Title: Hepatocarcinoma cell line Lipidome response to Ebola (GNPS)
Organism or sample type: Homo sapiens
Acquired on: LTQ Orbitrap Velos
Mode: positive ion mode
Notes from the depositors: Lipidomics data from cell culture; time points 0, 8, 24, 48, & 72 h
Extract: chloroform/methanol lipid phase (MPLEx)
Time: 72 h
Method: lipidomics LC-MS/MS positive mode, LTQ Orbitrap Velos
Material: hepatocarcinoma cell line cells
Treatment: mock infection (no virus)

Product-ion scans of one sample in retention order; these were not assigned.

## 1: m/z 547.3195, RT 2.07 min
DOMINANT at m/z 417.2643	529.3553	530.3670.
INTERMEDIATE at m/z 303.1836	311.1955	343.2899	427.1689	449.1417	459.2672	471.3822	487.3130	503.2301	512.3213	528.6550.

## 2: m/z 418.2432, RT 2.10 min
DOMINANT at m/z 401.1924	402.3012.
INTERMEDIATE at m/z 321.0463	331.3904	359.2428	361.2323	375.2378	383.1026	384.3326.
MINOR at m/z 169.0157	275.0651	279.1397	293.1867	363.1520.

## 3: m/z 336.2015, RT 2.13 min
DOMINANT at m/z 318.2209	319.2743.
INTERMEDIATE at m/z 97.0593	99.0945	101.1014	123.1194	222.2343	276.1500	290.3335	294.1593	300.3018	301.2274.
MINOR at m/z 204.2172	278.3040.

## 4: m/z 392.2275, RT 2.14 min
DOMINANT at m/z 357.2837	374.2619	375.2581.
INTERMEDIATE at m/z 97.1264	99.0379	111.1194	113.0410	115.0571	127.0464	157.1699	171.1280	329.3301	332.2885	373.3928.

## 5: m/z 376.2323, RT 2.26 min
DOMINANT at m/z 99.0925	157.0616	341.1810	359.1414.
INTERMEDIATE at m/z 97.1148	113.0415	123.0636	141.1054	169.0674	299.1764	358.0752.
MINOR at m/z 111.0983	115.0826	313.1850.

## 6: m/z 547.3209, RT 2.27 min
DOMINANT at m/z 417.2681	529.3387	530.2405.
INTERMEDIATE at m/z 311.3480	357.0856	427.2224	449.0056	459.4011	471.3815	487.3316	489.3179	501.4854	503.3939	512.4142.

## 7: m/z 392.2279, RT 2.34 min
DOMINANT at m/z 320.2154	348.2471	374.2761	375.1543.
INTERMEDIATE at m/z 97.0441	99.0485	113.0727	115.0450	157.0911	262.1042	329.1786	337.0684	357.1751	373.2677.

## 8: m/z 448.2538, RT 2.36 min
DOMINANT at m/z 318.1477	430.3156	431.2027.
INTERMEDIATE at m/z 97.0218	99.0421	109.1288	113.1294	115.0595	123.1246	141.0413	157.0696	169.0293	371.2357	413.2018.

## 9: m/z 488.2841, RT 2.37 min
DOMINANT at m/z 471.3367	472.3430	480.9480.
INTERMEDIATE at m/z 369.2042	401.2642	431.3387	433.2824	443.2506	453.3113	454.3381	470.3840	480.2132.
MINOR at m/z 283.1352	445.3854.

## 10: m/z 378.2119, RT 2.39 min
DOMINANT at m/z 97.1353	99.0704	113.0694	115.1082	123.0784	141.0970	157.0501	248.1852	360.1892	361.1324.
INTERMEDIATE at m/z 101.1031	142.0888	155.1791	343.2904.

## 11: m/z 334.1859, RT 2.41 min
DOMINANT at m/z 115.1158	316.2200	317.2556.
INTERMEDIATE at m/z 97.1281	99.1179	101.0968	111.1363	113.1060	149.1157	157.1662	167.1772	169.1129	171.2089	299.1508.

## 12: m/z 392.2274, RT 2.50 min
DOMINANT at m/z 320.2486	374.2780.
INTERMEDIATE at m/z 99.1159	113.1381	157.1724	337.0702	348.2763	357.3416	373.3751	375.1771.
MINOR at m/z 97.1355	101.1253	115.1295	123.1658.

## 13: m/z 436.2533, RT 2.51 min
DOMINANT at m/z 99.0265	156.9914	417.3336	418.3207	419.2018.
INTERMEDIATE at m/z 97.0472	111.0490	113.0580	123.1051	141.1094	306.2683	376.2698	400.3459	401.2077.

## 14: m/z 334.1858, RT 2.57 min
DOMINANT at m/z 171.1157	316.2658	317.1457.
INTERMEDIATE at m/z 99.0597	101.1168	111.1243	115.1324	123.1489	149.1516	157.0244	167.1520	169.1808	274.2170	299.2513.

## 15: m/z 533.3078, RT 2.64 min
DOMINANT at m/z 403.4015	473.2985	475.2074	515.4102	516.4841	524.8843.
INTERMEDIATE at m/z 419.3002	433.3217	445.3549	451.3371	459.2930	498.4404	514.6627	525.5237.

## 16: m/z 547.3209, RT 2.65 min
DOMINANT at m/z 417.2545	459.3080	465.2797	487.2277	489.2767	512.3919	529.2958	530.3177.
INTERMEDIATE at m/z 177.1577	277.1571	311.2600	383.1729	433.3304	503.1682.

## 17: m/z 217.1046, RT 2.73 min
DOMINANT at m/z 155.1731	173.0750	175.1262	199.1003.
INTERMEDIATE at m/z 157.0735	159.1552	161.1403	176.0524	185.2141	189.1879	199.9743.
MINOR at m/z 129.0424	154.1426	158.0886.

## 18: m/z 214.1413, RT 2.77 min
DOMINANT at m/z 196.2471	197.1780.
INTERMEDIATE at m/z 156.0426	195.1630.
MINOR at m/z 112.0775	115.0938	123.1181	132.1002	152.1305	167.1931	169.0188	171.1827	172.1341	186.0055.

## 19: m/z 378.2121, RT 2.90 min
DOMINANT at m/z 99.1348	101.0289	113.1407	115.0491	141.1540	142.1845	157.1624	248.2032	318.2279	360.2753	361.2559.
INTERMEDIATE at m/z 111.1485	123.1411	359.3002.

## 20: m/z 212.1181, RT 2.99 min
DOMINANT at m/z 148.1567	194.1561.
INTERMEDIATE at m/z 119.1430	138.1191	152.1001	170.1696	193.2282	195.1923.
MINOR at m/z 72.0841	100.1177	124.1567	155.2023	169.2010	180.2292.

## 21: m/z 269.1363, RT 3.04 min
DOMINANT at m/z 233.2187	251.1915.
INTERMEDIATE at m/z 123.1454	127.1672	181.2061	209.2459	211.2400	223.1416.
MINOR at m/z 153.1749	163.1837	169.1378	191.2162	195.1474	241.2879.

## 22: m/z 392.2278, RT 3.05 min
DOMINANT at m/z 337.0179	374.2996	375.1809.
INTERMEDIATE at m/z 113.1423	115.1378	149.0538	157.1551	262.0626	329.2031	341.2071	346.4146	356.2858	357.1627	373.3745.

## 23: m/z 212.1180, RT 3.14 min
DOMINANT at m/z 194.1428.
INTERMEDIATE at m/z 110.1042	113.1497	148.1893	152.1357	171.1870	176.1893.
MINOR at m/z 123.0947	127.0312	135.1370	139.0962	148.8539	151.1097	184.1881.

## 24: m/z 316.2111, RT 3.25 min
DOMINANT at m/z 299.1423.
INTERMEDIATE at m/z 146.1121	239.1930	281.2017	298.1724.
MINOR at m/z 111.1303	123.1628	189.1896	225.1688	253.1263	256.1736	257.1201	271.3198	280.3304.

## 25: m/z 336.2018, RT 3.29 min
DOMINANT at m/z 318.1577	319.1099.
INTERMEDIATE at m/z 115.1530	204.2110	222.2570	278.1248	301.1397.
MINOR at m/z 123.1505	157.0465	164.1135	206.1835	218.2437	276.2101	290.1265.

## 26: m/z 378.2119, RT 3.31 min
DOMINANT at m/z 97.1216	99.0019	110.9795	113.0989	115.0984	141.0785	156.9258	248.1344	360.2126	361.2627.
INTERMEDIATE at m/z 123.0672	318.1571	343.2441	359.4218.

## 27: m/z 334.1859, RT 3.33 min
DOMINANT at m/z 299.0257	316.1961	317.1694.
INTERMEDIATE at m/z 109.0785	111.0404	113.1311	115.1436	123.1498	157.0999	167.0229	169.2166	171.1364	288.2359	289.3111.

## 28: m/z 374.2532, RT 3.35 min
DOMINANT at m/z 113.0596	146.1177	374.2537.
MINOR at m/z 187.0966	188.0999.

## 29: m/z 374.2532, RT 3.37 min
DOMINANT at m/z 86.0971	146.0716.
INTERMEDIATE at m/z 113.0530	187.1113	357.1919.
MINOR at m/z 169.1535	188.0843	227.1429	297.1931	302.3002	311.2271	329.3384	339.2677	356.3432.

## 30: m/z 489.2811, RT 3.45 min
DOMINANT at m/z 471.3000	472.2556	480.8268.
INTERMEDIATE at m/z 195.0931	297.1665	359.2382	401.2310	415.3529	429.2808	431.3456	443.3173	445.3059	453.5307	454.3846.
